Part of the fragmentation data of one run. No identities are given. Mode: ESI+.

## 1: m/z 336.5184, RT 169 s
119.048 19
129.102 23
136.076 100
144.068 14
169.061 19
173.099 15
181.099 18
194.016 16
198.121 15
201.091 28
210.130 15
211.151 14
213.077 15
228.024 18
251.120 18
252.149 18
255.139 23
264.100 15
269.124 20
283.150 23
285.843 16
286.152 15

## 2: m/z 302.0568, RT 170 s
93.047 77
111.055 73
123.024 69
133.082 83
134.941 69
136.072 73
154.938 64
155.082 74
157.081 65
161.097 78
180.954 74
197.099 60
205.023 100
227.961 90
230.963 69
244.908 60
244.970 82
268.898 87
269.924 65
270.186 76
271.168 64
300.194 59

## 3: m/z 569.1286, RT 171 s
127.050 16
130.051 16
136.056 16
146.064 19
146.105 19
149.035 18
200.140 15
200.987 16
219.007 27
220.904 16
247.066 100
253.088 22
265.077 27
268.106 14
277.099 16
306.095 17
313.116 21
317.058 20
320.184 19
345.043 19
473.230 20
489.992 21

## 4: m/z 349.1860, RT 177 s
110.061 90
129.104 72
130.069 62
130.108 72
142.061 77
165.090 83
179.059 64
185.034 78
191.072 58
193.050 65
193.936 81
198.059 62
199.069 100
200.036 62
211.045 68
217.075 61
233.125 90
234.104 64
238.919 93
250.934 84
273.122 59
341.143 67

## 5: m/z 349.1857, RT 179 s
110.074 11
112.085 6
116.073 7
123.126 8
127.034 6
152.889 6
157.018 5
169.023 6
198.942 7
205.075 8
218.120 6
223.937 6
226.111 6
284.200 9
285.167 5
287.926 6
297.902 7
300.905 7
304.923 8
323.226 6
335.159 6
349.182 100

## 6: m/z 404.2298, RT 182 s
104.107 100
128.040 15
136.062 15
136.080 14
148.085 13
149.045 14
170.065 13
175.058 14
184.076 13
195.096 14
202.068 13
206.062 13
229.095 14
250.124 14
251.117 16
264.094 14
266.099 17
278.101 14
285.131 14
307.900 15
397.217 16
402.207 12

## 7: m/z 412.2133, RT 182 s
102.057 15
110.072 15
118.866 15
129.102 22
132.079 14
136.074 27
174.053 18
183.939 18
184.073 100
188.034 14
189.086 13
195.121 13
211.145 16
239.131 20
252.114 13
278.107 14
289.875 14
309.170 14
320.224 13
329.081 13
344.082 13
352.876 14

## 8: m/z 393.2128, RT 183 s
84.019 6
115.089 7
124.077 7
129.103 12
149.021 7
157.136 6
168.026 7
193.033 8
195.088 7
225.163 7
240.132 7
242.959 9
244.902 7
278.901 8
286.928 8
290.166 7
302.887 7
304.899 7
334.151 7
340.816 8
371.163 7
393.209 100

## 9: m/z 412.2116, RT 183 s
98.983 19
104.107 29
115.080 17
120.082 30
127.041 15
135.124 20
148.055 15
153.066 15
155.079 17
162.069 20
171.003 16
172.105 17
184.072 100
185.076 25
205.195 18
215.896 14
218.094 17
259.114 15
276.146 18
305.692 17
371.252 14
410.152 15

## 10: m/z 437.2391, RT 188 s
95.058 7
120.080 16
130.105 9
139.097 8
156.073 7
177.017 8
179.964 8
192.906 9
197.102 8
197.122 11
227.033 8
235.107 8
246.152 8
264.906 8
281.937 8
289.035 7
295.109 7
323.161 7
331.377 9
358.151 8
358.226 8
437.235 100

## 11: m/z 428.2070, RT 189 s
107.049 17
110.072 19
123.042 16
129.045 17
136.105 19
143.119 16
159.090 17
162.101 16
173.122 19
184.074 100
189.067 16
211.144 34
225.169 18
226.156 17
247.081 19
309.913 20
313.130 16
318.066 16
319.203 25
367.221 18
398.277 21
414.253 16

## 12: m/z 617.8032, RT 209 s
130.067 25
159.090 100
162.089 16
169.103 14
187.085 32
211.132 17
215.115 16
220.062 19
257.160 16
266.159 24
368.202 17
398.491 14
407.148 15
415.217 14
433.737 16
443.218 14
443.737 16
507.765 17
511.361 14
519.276 14
565.948 16
597.308 27

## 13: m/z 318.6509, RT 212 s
95.056 18
111.080 21
120.081 100
121.085 21
131.065 40
156.077 32
162.005 17
163.005 37
169.084 20
175.083 17
196.070 21
211.884 19
214.949 17
217.037 29
219.890 18
239.106 17
253.139 17
260.047 20
267.103 20
273.997 18
274.999 19
317.104 18

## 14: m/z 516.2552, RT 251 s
138.087 18
143.090 20
145.968 19
194.993 14
202.065 14
210.049 20
236.130 19
329.160 17
333.874 16
337.060 15
346.367 21
352.868 21
368.411 16
399.194 14
417.824 14
436.173 16
442.220 25
470.230 15
472.263 24
473.252 16
514.294 16
516.249 100

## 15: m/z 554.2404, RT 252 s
111.049 13
129.050 13
149.111 16
173.017 13
203.179 21
229.197 16
231.170 19
249.182 26
277.178 100
278.184 15
295.205 14
325.161 18
351.219 56
352.214 24
369.230 13
383.908 15
391.356 20
441.229 13
442.003 13
493.168 14
493.239 13
551.275 13

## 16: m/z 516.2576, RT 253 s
99.044 46
127.034 46
153.044 46
155.050 54
158.073 45
195.032 44
202.068 100
241.157 44
267.158 59
272.990 63
298.143 47
324.895 48
368.388 50
378.917 43
383.233 42
387.413 58
395.117 43
398.189 60
405.874 45
417.255 48
435.845 46
508.736 41

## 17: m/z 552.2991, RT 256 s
130.064 16
139.104 17
148.113 15
184.073 100
189.069 16
220.082 17
272.031 19
277.135 16
277.177 37
278.187 18
280.115 18
294.235 21
313.053 18
319.057 15
351.197 16
352.890 17
354.155 17
385.114 19
385.801 17
418.104 18
460.899 16
534.265 18

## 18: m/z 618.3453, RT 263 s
138.125 9
158.967 10
184.072 100
192.945 9
211.066 10
213.088 9
249.957 9
311.906 10
338.183 14
344.998 9
349.168 10
354.133 10
354.174 9
386.439 9
387.218 9
416.013 11
423.085 9
485.342 13
512.203 10
515.830 11
518.936 9
553.110 11

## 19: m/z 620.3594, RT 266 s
104.104 14
133.064 15
173.130 14
183.103 14
184.073 100
185.080 14
194.100 14
337.152 15
342.891 22
397.662 19
413.120 17
422.202 13
430.259 14
430.854 14
457.897 15
462.247 15
476.874 14
530.314 14
556.984 16
601.335 14
618.353 14
620.360 29

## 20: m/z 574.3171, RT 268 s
124.996 15
125.072 17
132.104 15
184.073 100
185.076 26
205.157 14
211.025 14
233.115 19
236.143 18
314.110 20
332.929 18
370.887 14
374.175 15
377.392 16
395.814 15
411.168 14
431.857 16
433.848 14
449.039 14
453.961 19
505.003 16
523.551 14

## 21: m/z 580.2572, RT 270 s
95.052 21
125.057 22
135.117 20
174.148 24
177.054 21
192.114 19
195.135 20
202.130 21
205.117 21
211.156 24
227.127 24
257.119 21
263.102 23
274.132 21
303.193 100
304.198 44
377.233 47
446.850 20
457.969 22
464.316 24
493.855 20
542.751 20

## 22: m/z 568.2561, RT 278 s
92.002 6
137.061 27
138.064 8
151.067 6
163.147 9
193.925 6
224.152 5
226.946 6
231.174 18
249.183 27
250.189 12
260.052 14
277.179 100
278.181 30
295.187 14
295.260 6
351.215 52
352.218 17
383.239 27
399.023 7
399.385 6
565.275 7

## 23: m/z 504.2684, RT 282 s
133.064 12
140.111 12
146.108 12
162.023 13
170.108 11
180.051 14
184.073 14
185.125 11
222.151 13
267.123 13
271.106 11
280.099 14
295.116 13
305.142 11
389.343 13
399.171 11
405.209 12
478.283 14
486.253 18
487.246 14
488.267 11
504.261 100

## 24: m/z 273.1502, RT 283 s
95.085 64
107.090 100
111.085 59
119.088 62
123.128 63
125.024 58
128.039 56
141.052 63
145.099 57
154.072 60
193.969 57
194.088 60
197.111 58
202.107 70
205.095 69
209.934 67
222.135 68
224.021 61
226.120 63
231.134 72
244.134 83
262.128 60

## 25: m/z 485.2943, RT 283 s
158.962 70
163.061 72
163.106 77
189.086 73
209.055 72
229.164 74
293.120 93
317.091 84
325.122 93
353.186 66
371.881 96
387.759 85
393.880 100
395.846 84
401.859 93
412.278 100
413.260 73
419.059 82
449.284 72
478.727 92
483.231 66
483.319 92

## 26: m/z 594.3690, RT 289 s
104.110 24
184.070 36
197.111 23
204.045 21
219.030 22
253.107 20
272.057 22
287.201 27
307.155 24
333.204 40
415.871 20
436.203 21
442.070 22
465.212 22
539.186 20
558.290 25
574.345 28
576.342 51
577.359 39
578.364 21
592.344 100
594.363 77

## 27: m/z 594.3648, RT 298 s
91.050 19
104.108 22
132.105 12
149.101 11
156.055 14
157.088 11
184.077 16
185.044 11
213.126 13
254.985 12
294.034 13
319.082 12
336.271 12
347.205 12
356.057 11
390.231 13
399.425 14
445.361 13
520.083 13
576.347 13
576.388 14
594.362 100

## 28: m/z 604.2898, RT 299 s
127.110 33
133.105 22
141.126 17
152.132 19
155.107 17
157.103 20
184.073 100
184.141 20
185.076 28
189.132 23
202.048 23
209.130 28
237.122 17
345.244 18
353.249 17
401.263 32
419.277 20
421.286 19
444.337 18
506.261 20
555.298 18
558.210 20

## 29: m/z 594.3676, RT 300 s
95.013 14
104.108 41
123.077 17
132.103 20
148.106 15
152.124 13
157.098 25
184.071 21
203.113 17
257.189 13
285.023 16
304.204 15
331.264 13
341.102 16
361.129 13
390.232 13
450.030 13
535.237 14
576.334 17
577.352 18
592.360 14
594.361 100

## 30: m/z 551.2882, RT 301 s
192.942 7
198.081 6
220.032 7
229.266 6
231.042 7
259.078 7
259.130 6
331.094 6
331.156 7
344.322 7
357.327 6
389.225 6
416.203 7
421.502 6
441.178 6
442.171 6
487.264 6
515.136 6
534.362 8
548.248 7
549.265 38
551.280 100

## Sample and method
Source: Acropora yongei
Instrument: maXis
Study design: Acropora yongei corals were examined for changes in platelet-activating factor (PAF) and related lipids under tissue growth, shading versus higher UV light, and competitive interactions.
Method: C18 UPLC, positive ESI, maXis Q-TOF
Material: coral tissue extract
Extract: 70% methanol
Data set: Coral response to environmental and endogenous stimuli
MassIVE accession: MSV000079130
